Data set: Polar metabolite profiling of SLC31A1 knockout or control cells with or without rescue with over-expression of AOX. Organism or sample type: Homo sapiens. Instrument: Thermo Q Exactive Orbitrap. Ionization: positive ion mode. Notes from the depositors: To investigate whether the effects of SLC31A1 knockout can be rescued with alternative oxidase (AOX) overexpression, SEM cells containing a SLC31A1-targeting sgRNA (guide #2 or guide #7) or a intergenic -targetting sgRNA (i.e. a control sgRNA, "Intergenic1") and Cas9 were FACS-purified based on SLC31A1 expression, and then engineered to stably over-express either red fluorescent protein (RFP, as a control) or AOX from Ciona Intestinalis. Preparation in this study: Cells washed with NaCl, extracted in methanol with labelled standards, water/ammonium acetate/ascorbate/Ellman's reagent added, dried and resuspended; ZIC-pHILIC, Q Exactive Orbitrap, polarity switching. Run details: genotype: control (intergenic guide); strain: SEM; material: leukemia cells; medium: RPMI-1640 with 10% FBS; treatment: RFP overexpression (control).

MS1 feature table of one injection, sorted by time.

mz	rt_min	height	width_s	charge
865.570	1.53	1.3e5	6	1
852.548	1.53	1.3e5	10	-
85.170	1.53	1.1e5	10	-
87.839	1.53	1.1e5	7	-
693.323	1.53	9.8e4	6	-
601.517	1.53	7.5e4	9	-
691.308	1.56	3.2e5	7	-
884.608	1.56	2.8e5	12	1
444.378	1.56	2.4e5	10	-
92.732	1.56	2.1e5	13	-
778.530	1.56	2.0e5	12	-
457.303	1.56	1.9e5	15	-
658.288	1.56	1.8e5	7	-
89.618	1.56	1.8e5	9	-
695.353	1.56	1.7e5	6	-
466.174	1.56	1.7e5	10	-
371.100	1.56	1.6e5	9	-
684.197	1.56	1.5e5	7	-
886.622	1.56	1.3e5	15	-
83.617	1.56	1.2e5	24	-
628.190	1.56	1.2e5	10	-
80.502	1.56	1.0e5	12	-
449.336	1.56	1.0e5	6	-
369.350	1.56	1.0e5	10	-
712.521	1.56	8.8e4	10	-
84.396	1.58	3.3e5	13	-
864.637	1.58	3.1e5	27	1
87.063	1.58	3.1e5	10	-
354.335	1.58	2.8e5	12	-
702.536	1.58	2.8e5	10	-
279.159	1.58	2.8e5	10	-
820.578	1.58	2.4e5	15	-
336.325	1.58	2.3e5	19	-
85.398	1.58	2.0e5	13	-
738.539	1.58	2.0e5	10	-
125.000	1.58	1.9e5	18	-
84.731	1.58	1.9e5	9	-
87.286	1.58	1.8e5	7	-
89.840	1.58	1.8e5	13	-
88.288	1.58	1.7e5	15	-
554.173	1.58	1.7e5	12	-
82.951	1.58	1.6e5	6	-
82.955	1.58	1.6e5	9	-
92.956	1.58	1.6e5	15	-
86.950	1.58	1.5e5	16	-
173.132	1.58	1.5e5	10	-
764.551	1.58	1.5e5	13	-
254.211	1.58	1.3e5	16	-
81.170	1.58	1.3e5	13	-
92.844	1.58	1.1e5	12	-
313.321	1.58	1.0e5	21	-
93.068	1.58	1.0e5	9	-
86.727	1.58	9.8e4	6	-
85.505	1.58	9.5e4	22	-
179.126	1.58	9.2e4	114	-
167.034	1.58	8.7e4	7	-
300.199	1.58	8.7e4	7	-
824.610	1.61	3.1e5	16	1
87.734	1.61	1.8e5	9	-
470.068	1.61	1.8e5	16	-
275.112	1.61	1.7e5	9	-
90.290	1.61	1.7e5	18	-
84.283	1.61	1.6e5	18	-
818.564	1.61	1.6e5	10	-
313.143	1.61	1.4e5	49	-
401.206	1.61	1.4e5	15	-
692.517	1.61	1.4e5	22	-
728.553	1.61	1.4e5	47	-
690.500	1.61	1.3e5	10	-
85.842	1.61	1.3e5	10	-
433.330	1.61	1.3e5	24	-
888.640	1.61	1.2e5	10	-
191.143	1.61	1.1e5	15	-
89.952	1.61	1.0e5	9	-
846.591	1.61	9.7e4	13	-
782.593	1.63	3.3e5	15	1
87.398	1.63	3.0e5	22	-
776.574	1.63	2.5e5	12	-
81.393	1.63	2.3e5	19	-
327.007	1.63	2.3e5	21	-
728.518	1.63	2.1e5	13	1
678.463	1.63	1.8e5	12	-
740.553	1.63	1.8e5	18	-
397.178	1.63	1.7e5	13	-
392.253	1.63	1.3e5	13	-
209.117	1.63	1.2e5	21	-
381.334	1.63	1.2e5	15	-
277.237	1.63	1.2e5	10	-
305.268	1.63	9.9e4	21	-
82.727	1.63	8.4e4	18	-
90.401	1.63	8.1e4	18	-
650.436	1.66	2.7e5	10	1
811.663	1.66	2.4e5	45	-
329.004	1.66	2.2e5	16	-
387.192	1.66	2.1e5	10	-
184.069	1.66	2.1e5	21	-
777.577	1.66	2.0e5	9	-
676.447	1.66	2.0e5	12	-
294.226	1.66	1.8e5	12	-
308.279	1.66	1.7e5	12	-
